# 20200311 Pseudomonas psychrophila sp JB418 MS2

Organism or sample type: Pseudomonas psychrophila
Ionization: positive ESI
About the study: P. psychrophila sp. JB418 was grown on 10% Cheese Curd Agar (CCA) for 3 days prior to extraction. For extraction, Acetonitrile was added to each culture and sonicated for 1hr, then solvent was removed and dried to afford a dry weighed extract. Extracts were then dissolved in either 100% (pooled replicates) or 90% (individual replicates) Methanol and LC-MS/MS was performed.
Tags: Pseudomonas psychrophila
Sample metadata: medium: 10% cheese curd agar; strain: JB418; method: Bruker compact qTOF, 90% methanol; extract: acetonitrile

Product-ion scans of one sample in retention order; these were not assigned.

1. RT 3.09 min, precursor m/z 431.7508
strong (>30%): 202.088 244.126 263.145 375.205 375.721
medium (5-30%): 147.107 175.117 216.138 229.159 248.152 251.159 276.997 346.164 356.166

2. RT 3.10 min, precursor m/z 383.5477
strong (>30%): 226.120 231.171 317.194 331.193 339.701 340.203 355.167 381.224
medium (5-30%): 198.128 231.127 266.158 338.138 372.706 381.721

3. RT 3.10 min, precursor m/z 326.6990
strong (>30%): 147.082 169.136 185.165 213.163 227.098 244.133
medium (5-30%): 160.995 170.141 197.130 214.156 245.130 246.138 294.176 310.210

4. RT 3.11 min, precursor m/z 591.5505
strong (>30%): 470.767 494.768 503.780 504.278 576.282 584.806 585.292
medium (5-30%): 226.115 247.115 407.200 471.256 485.761 504.767 575.805

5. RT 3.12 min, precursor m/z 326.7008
strong (>30%): 147.080 169.135 185.163 197.130 244.132
medium (5-30%): 170.139 186.175 211.149 213.156 227.101 245.128 246.860 264.871 310.215

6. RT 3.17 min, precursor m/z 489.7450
strong (>30%): 187.112 382.693
medium (5-30%): 155.087 166.087 169.134 217.116 229.151 244.091 244.124 245.180 279.136 383.201 407.254 449.722

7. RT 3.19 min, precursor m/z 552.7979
strong (>30%): 244.131
medium (5-30%): 147.081 181.130 192.114 226.127 228.128 245.137 273.182 309.180 310.175 326.201 440.262 449.246 467.268

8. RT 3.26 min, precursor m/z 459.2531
strong (>30%): 263.141
medium (5-30%): 151.863 169.138 195.115 197.133 249.026 259.009 264.134 286.359 322.191 335.393 360.198 361.212 396.133

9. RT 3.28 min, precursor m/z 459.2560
strong (>30%): 263.138 360.192
medium (5-30%): 166.087 169.137 195.142 197.129 225.143 226.113 226.132 241.946 249.898 264.145 304.994 422.137

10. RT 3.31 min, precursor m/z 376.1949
strong (>30%): 197.131 217.138 226.118 263.136 355.168
medium (5-30%): 171.112 176.121 198.143 225.125 233.056 234.130 244.154 289.172 321.699

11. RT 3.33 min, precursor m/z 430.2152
strong (>30%): 197.130 215.137 263.139 417.708
medium (5-30%): 156.077 173.129 192.105 198.126 225.118 302.168 322.202 353.185 365.702 418.214

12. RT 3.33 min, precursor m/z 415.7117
strong (>30%): 157.133 183.116 201.126 226.115 228.131 229.127 294.144
medium (5-30%): 166.087 184.121 211.109 244.097 324.196 339.174 358.137

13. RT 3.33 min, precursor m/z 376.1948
strong (>30%): 197.126 225.118 263.140 264.135
medium (5-30%): 154.096 166.060 197.160 226.127 226.154 234.138 251.149 252.176 355.161 369.190

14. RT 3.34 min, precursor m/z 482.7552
strong (>30%): 263.138 264.142 341.711 359.712 428.261
medium (5-30%): 175.123 185.165 192.105 215.135 227.173 234.125 342.219 360.215 429.260

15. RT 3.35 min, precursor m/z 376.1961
strong (>30%): 197.131 263.137
medium (5-30%): 166.063 176.118 181.064 198.131 209.090 215.139 225.120 226.120 229.156 264.147 355.161 355.189

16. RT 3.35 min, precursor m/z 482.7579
strong (>30%): 185.167 263.134 341.707 359.715 360.213 428.259
medium (5-30%): 213.159 215.138 227.176 264.142 323.163 342.217 428.344 429.261

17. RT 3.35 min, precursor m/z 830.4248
strong (>30%): 183.113 201.122 228.136 229.120 244.091 246.145 357.182 359.118 472.199 472.244 585.294
medium (5-30%): 226.090 455.175 456.269

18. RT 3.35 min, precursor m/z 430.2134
strong (>30%): 192.104 197.130 233.147 263.139
medium (5-30%): 148.046 156.962 157.978 179.118 194.109 198.133 201.122 244.144 277.000 418.224

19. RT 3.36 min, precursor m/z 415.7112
strong (>30%): 183.114 201.124 229.119
medium (5-30%): 155.117 157.136 185.183 211.104 226.082 228.136 244.092 294.142 324.197 359.117 393.206

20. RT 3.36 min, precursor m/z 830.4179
strong (>30%): 201.126 228.135 229.118 244.094 342.200 357.177 472.200
medium (5-30%): 245.104 246.144 358.155 359.129 360.126 456.247 585.292

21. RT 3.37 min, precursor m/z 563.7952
strong (>30%): 215.140 263.142 263.173 563.791
medium (5-30%): 166.076 229.161 264.140 361.179 450.253 481.260 490.269 525.296 530.801 554.779

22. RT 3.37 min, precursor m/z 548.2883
strong (>30%): 157.139 414.212 447.234 447.731 448.241 456.238 456.738
medium (5-30%): 185.128 226.114 246.117 375.205 438.245 447.768 462.290

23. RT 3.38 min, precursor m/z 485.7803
strong (>30%): 185.169 263.138
medium (5-30%): 145.051 147.011 186.164 192.105 207.078 213.158 214.121 215.142 216.099 229.146 276.998 428.269

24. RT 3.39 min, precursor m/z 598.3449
strong (>30%): 147.079 244.129
medium (5-30%): 157.117 171.091 212.124 212.145 229.160 231.140 238.159 273.315 326.197 427.262 453.253 565.332

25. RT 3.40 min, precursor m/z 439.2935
strong (>30%): 183.151 229.155 326.205
medium (5-30%): 152.112 198.978 199.034 230.154 231.161 240.159 258.939 272.090 327.219 344.211 367.657

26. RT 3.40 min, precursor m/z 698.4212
strong (>30%): 183.151 211.145 226.120 244.093 339.195 339.221 355.163 454.232 468.241 469.245 567.309 585.332
medium (5-30%): 167.086 340.159

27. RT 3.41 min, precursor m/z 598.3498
strong (>30%): 244.130
medium (5-30%): 147.079 181.132 183.155 201.116 216.107 230.137 231.093 245.130 326.202 409.242 440.273 447.289 565.340

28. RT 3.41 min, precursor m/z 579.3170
strong (>30%): 181.100 275.104 292.131 369.235 421.176 428.262
medium (5-30%): 147.043 169.148 173.094 258.107 264.138 293.133 422.174 488.776

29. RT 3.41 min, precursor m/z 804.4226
strong (>30%): 244.129
medium (5-30%): 147.081 173.129 174.094 216.093 216.132 227.111 245.132 268.169 273.141 302.133 440.246 494.253 584.805

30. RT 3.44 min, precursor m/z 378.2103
strong (>30%): 226.118 355.158
medium (5-30%): 168.088 197.133 198.123 209.088 227.125 241.111 258.106 284.124 337.187 338.137 355.230 356.168

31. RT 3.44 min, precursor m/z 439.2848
strong (>30%): 229.155 326.208
medium (5-30%): 183.122 183.149 184.883 195.118 211.150 230.158 240.161 241.105 258.915 327.209 327.258 347.080

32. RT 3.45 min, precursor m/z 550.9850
strong (>30%): 244.133
medium (5-30%): 147.077 197.121 213.121 216.135 226.118 227.098 233.126 245.127 263.167 315.200 326.202 393.207 447.735

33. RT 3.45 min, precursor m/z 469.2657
strong (>30%): 157.136 213.125 230.110
medium (5-30%): 169.142 197.130 198.122 226.125 296.192 331.160 366.205 375.207 375.712 376.207 389.187

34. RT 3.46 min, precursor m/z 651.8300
strong (>30%): 244.133
medium (5-30%): 147.077 169.134 192.100 197.129 199.077 210.118 213.163 245.132 246.143 279.140 440.240 446.194 479.765

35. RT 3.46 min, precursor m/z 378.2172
strong (>30%): 226.118 355.156
medium (5-30%): 153.000 199.126 226.155 229.155 230.111 250.909 263.136 270.188 338.134 356.183 357.157 372.888

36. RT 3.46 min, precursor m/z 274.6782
strong (>30%): 175.120 185.107 253.165
medium (5-30%): 158.099 177.130 183.155 183.981 194.121 211.148 212.152 255.171 262.155 263.138 271.191

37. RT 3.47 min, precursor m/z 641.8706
strong (>30%): 244.129 302.133
medium (5-30%): 147.078 155.080 158.089 173.129 198.085 227.100 241.129 245.130 269.130 303.131 304.138 440.250

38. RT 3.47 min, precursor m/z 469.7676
strong (>30%): 169.134 197.127 213.126 226.118 230.119
medium (5-30%): 169.162 198.128 199.123 227.126 231.135 280.162 296.188 299.175 344.875

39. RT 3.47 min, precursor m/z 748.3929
strong (>30%): 169.136 181.098 197.131 231.174 275.107 292.125 328.226 421.175
medium (5-30%): 170.143 209.094 293.134 328.277 329.226 457.250

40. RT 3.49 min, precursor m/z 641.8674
strong (>30%): 244.130
medium (5-30%): 147.080 173.130 245.133

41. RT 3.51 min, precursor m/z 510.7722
strong (>30%): 155.099 230.137 231.167 331.172 355.173 395.693 436.235
medium (5-30%): 158.095 226.116 267.146 288.115 317.179 408.232 437.226

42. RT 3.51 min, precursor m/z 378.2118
strong (>30%): 226.116 355.160
medium (5-30%): 198.127 208.107 213.077 223.064 227.124 229.154 258.118 297.122 337.192 338.137 356.167 369.208

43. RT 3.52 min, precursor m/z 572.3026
strong (>30%): 244.130
medium (5-30%): 147.089 177.983 192.103 197.128 237.119 245.133 261.122 339.207 357.209 378.197 520.307 520.346 550.314

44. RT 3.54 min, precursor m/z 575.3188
strong (>30%): 147.079 183.150 244.127
medium (5-30%): 173.126 185.004 188.102 219.118 221.104 245.125 261.133 279.136 284.143 380.084 438.217

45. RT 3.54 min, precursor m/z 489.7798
strong (>30%): 169.135 244.130
medium (5-30%): 147.078 147.100 166.094 227.108 235.143 245.128 279.132 338.133 403.169 404.183 428.262 429.266

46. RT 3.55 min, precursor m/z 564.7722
strong (>30%): 155.082 162.104 217.133 233.125 245.128 261.123 328.223 357.149 361.180 408.191 434.711 483.744 502.268
medium (5-30%): 220.089

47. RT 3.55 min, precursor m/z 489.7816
strong (>30%): 244.128
medium (5-30%): 147.079 169.140 183.148 213.088 227.110 245.132 338.143 339.140 390.228 398.233 426.252 428.253 437.199

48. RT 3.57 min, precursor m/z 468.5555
strong (>30%): 157.137 213.126 217.078 375.216
medium (5-30%): 169.142 199.111 214.128 226.118 230.120 238.164 375.736 385.221 408.463 422.127

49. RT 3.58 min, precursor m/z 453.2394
strong (>30%): 199.072 216.100 226.082 244.095 322.190 435.273
medium (5-30%): 157.065 166.091 171.075 181.062 358.134 427.705 436.216 436.268

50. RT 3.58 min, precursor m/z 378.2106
strong (>30%): 226.119 355.159
medium (5-30%): 147.112 171.113 183.022 198.127 227.142 229.159 230.110 327.166 337.186 338.125 339.159 356.161

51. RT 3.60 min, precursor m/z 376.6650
strong (>30%): 226.118 355.162
medium (5-30%): 147.120 167.084 171.118 198.123 198.139 215.019 250.038 258.115 340.149 350.120 356.180 365.134

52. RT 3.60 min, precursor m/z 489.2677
strong (>30%): 169.135 175.119 411.244 428.259
medium (5-30%): 155.088 166.089 176.130 197.124 241.086 255.112 268.199 338.127 338.154 354.218

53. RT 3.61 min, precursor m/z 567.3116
strong (>30%): 169.134
medium (5-30%): 197.125 227.138 230.119 242.105 255.094 323.197 328.218 328.246 338.134 409.200 437.197 468.248 489.260

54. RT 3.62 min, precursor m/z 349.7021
strong (>30%): 198.124 226.119 339.207
medium (5-30%): 183.115 183.153 189.114 211.141 227.121 230.116 258.115 321.198 322.190 327.164 338.132

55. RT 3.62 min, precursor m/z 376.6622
strong (>30%): 198.125 226.120 355.160
medium (5-30%): 157.992 171.113 182.987 209.092 227.121 229.156 230.134 258.110 298.084 356.163 365.135

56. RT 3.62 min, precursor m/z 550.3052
strong (>30%): 183.111 201.124 229.124 326.213
medium (5-30%): 155.117 156.107 175.120 200.156 202.130 216.094 228.131 230.115 288.202 515.372

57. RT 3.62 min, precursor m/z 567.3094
strong (>30%): 169.135 197.132 338.134
medium (5-30%): 185.169 198.119 213.092 215.142 226.123 230.111 255.098 287.198 323.199 328.227 468.244

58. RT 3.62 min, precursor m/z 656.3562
strong (>30%): 155.084 169.136 181.098 292.129 421.177 446.277
medium (5-30%): 170.135 245.121 258.112 275.102 293.137 446.778 510.793 582.333

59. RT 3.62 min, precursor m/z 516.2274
strong (>30%): 396.195 516.233
medium (5-30%): 175.117 227.014 250.069 251.074 334.119 338.126 428.265 434.687 463.191 485.227 507.223 507.725

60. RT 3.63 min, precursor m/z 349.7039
strong (>30%): 183.152 211.144 226.123 339.205
medium (5-30%): 189.110 198.127 201.123 227.122 241.087 258.106 311.169 321.195 327.158 338.131
